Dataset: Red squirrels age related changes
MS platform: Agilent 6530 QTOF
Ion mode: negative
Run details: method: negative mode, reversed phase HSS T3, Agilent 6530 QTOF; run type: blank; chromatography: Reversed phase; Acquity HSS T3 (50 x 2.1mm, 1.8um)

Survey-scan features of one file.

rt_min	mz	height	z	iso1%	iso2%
22.94	674.387	4.3e3	-	-	-
22.94	671.412	1.5e3	-	-	-
22.95	614.454	8.6e3	-	-	-
22.95	483.345	6.6e3	-	-	-
22.95	407.349	2.7e3	-	-	-
22.95	443.322	2.4e3	-	-	-
22.95	431.330	1.7e3	-	-	-
22.95	384.179	1.7e3	-	-	-
22.96	355.266	5.7e3	-	-	-
22.96	533.389	4.9e3	1	41	-
22.96	721.458	3.7e3	1	45	-
22.96	644.438	3.4e3	1	66	-
22.96	413.361	3.4e3	-	-	-
22.96	681.430	3.3e3	-	-	-
22.96	410.179	3.1e3	-	-	-
22.96	409.121	3.0e3	-	-	-
22.96	379.175	3.0e3	-	-	-
22.96	546.421	2.8e3	-	-	-
22.96	929.646	2.3e3	-	-	-
22.96	439.342	2.2e3	-	-	-
22.96	969.669	2.1e3	1	52	-
22.96	409.183	2.1e3	-	-	-
22.96	694.419	2.0e3	-	-	-
22.96	686.400	2.0e3	-	-	-
22.96	217.030	1.9e3	-	-	-
22.96	195.854	1.9e3	-	-	-
22.96	899.661	1.8e3	-	-	-
22.96	207.923	1.7e3	-	-	-
22.96	455.327	1.6e3	-	-	-
22.96	527.338	1.6e3	-	-	-
22.96	480.368	1.5e3	-	-	-
22.96	536.398	1.5e3	-	-	-
22.96	101.024	1.5e3	-	-	-
22.96	911.623	1.5e3	-	-	-
22.96	462.342	1.5e3	-	-	-
22.96	805.565	1.4e3	-	-	-
22.96	160.842	1.3e3	-	-	-
22.96	418.143	1.3e3	-	-	-
22.96	637.444	1.2e3	-	-	-
22.97	901.679	8.4e3	1	65	65
